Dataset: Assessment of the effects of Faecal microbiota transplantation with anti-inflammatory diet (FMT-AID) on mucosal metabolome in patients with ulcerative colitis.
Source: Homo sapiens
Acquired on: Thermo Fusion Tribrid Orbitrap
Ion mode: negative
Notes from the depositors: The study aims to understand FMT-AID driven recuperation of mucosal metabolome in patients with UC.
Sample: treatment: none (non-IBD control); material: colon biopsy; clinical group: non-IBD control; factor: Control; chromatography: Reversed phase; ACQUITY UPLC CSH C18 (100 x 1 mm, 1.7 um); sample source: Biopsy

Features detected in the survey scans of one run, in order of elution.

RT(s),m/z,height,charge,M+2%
589,201.1133,1.0e4,-,-
589,621.3063,1.0e4,-,-
589,245.1761,9.4e3,-,-
591,267.1239,7.1e4,-,-
591,215.1653,3.1e4,-,-
591,451.1636,2.7e4,-,-
591,157.0869,2.1e4,-,-
591,232.9248,1.3e4,-,-
591,359.2225,1.2e4,-,-
591,453.1593,1.2e4,-,-
591,417.2137,1.1e4,-,-
591,197.1183,9.9e3,-,-
591,257.1397,8.4e3,-,-
592,549.3007,4.4e4,1,-
592,311.1859,4.3e4,-,-
592,826.5983,2.7e4,1,-
592,961.6280,1.7e4,-,-
592,439.2076,1.6e4,-,-
592,491.1693,1.3e4,-,-
592,341.1605,1.0e4,-,-
592,153.0192,8.8e3,-,-
594,257.1760,7.8e4,-,-
594,387.2866,6.6e4,-,-
594,241.1447,5.7e4,-,-
594,349.2384,5.0e4,1,-
594,469.3649,3.9e4,-,-
594,580.2351,3.0e4,1,-
594,287.2230,2.2e4,-,-
594,193.0999,1.7e4,-,-
594,120.0770,1.2e4,-,-
594,448.1561,1.1e4,-,-
596,433.1910,5.7e4,1,-
596,480.2891,4.3e4,-,-
596,281.1759,2.1e4,-,-
596,238.0722,1.7e4,-,-
596,269.1762,1.5e4,-,-
596,305.1757,1.4e4,-,-
596,340.2492,1.0e4,-,-
598,475.1977,6.4e4,-,-
598,201.1496,6.0e4,-,-
598,303.2227,5.3e4,-,-
598,243.1967,5.0e4,-,-
598,490.1663,4.3e4,-,-
598,690.3961,3.6e4,1,-
598,303.2424,3.5e4,1,-
598,343.2125,3.3e4,-,-
598,303.2915,3.1e4,-,-
598,631.4737,2.1e4,1,-
598,130.9284,1.3e4,-,-
598,303.2172,1.2e4,-,-
598,155.0017,9.0e3,-,-
598,401.1639,8.1e3,-,-
599,607.4735,5.2e4,1,-
599,339.2095,4.8e4,-,-
599,363.2098,3.4e4,-,-
599,361.2382,3.3e4,-,-
599,300.2545,2.4e4,-,-
599,422.1323,2.2e4,-,-
599,75.8080,1.5e4,-,-
599,480.3418,1.1e4,-,-
599,325.1950,1.1e4,-,-
599,315.2173,9.3e3,-,-
599,75.8087,8.9e3,-,-
601,215.1653,9.1e4,-,-
601,303.2437,5.1e4,1,-
601,91.0048,4.2e4,-,-
601,480.3310,3.6e4,1,-
601,303.1742,3.4e4,-,-
601,480.1936,2.0e4,-,-
601,397.0612,1.7e4,-,-
601,491.2283,1.6e4,-,-
601,303.2503,1.0e4,-,-
603,380.2807,3.5e4,-,-
603,264.0878,3.4e4,-,-
603,253.0769,2.8e4,-,-
603,303.2197,2.7e4,-,-
603,435.2966,2.4e4,-,-
603,253.1291,2.3e4,-,-
603,480.2842,1.6e4,-,-
603,133.0141,1.3e4,-,-
603,311.1791,1.3e4,-,-
603,391.2621,1.3e4,-,-
603,199.0976,1.0e4,-,-
603,118.9326,9.2e3,-,-
605,347.1840,9.5e4,-,-
605,453.3333,7.3e4,-,-
605,275.1654,7.2e4,-,-
605,173.5380,6.4e4,-,-
605,239.1654,6.1e4,-,-
605,187.0070,5.1e4,-,-
605,254.0803,4.0e4,-,-
605,340.2130,1.3e4,-,-
607,271.1916,6.5e4,-,-
607,491.2761,5.0e4,-,-
607,367.1915,3.8e4,-,-
607,283.1916,3.6e4,-,-
607,365.2698,3.1e4,-,-
607,307.1913,1.8e4,-,-
607,616.2846,1.7e4,-,-
607,130.9288,1.7e4,-,-
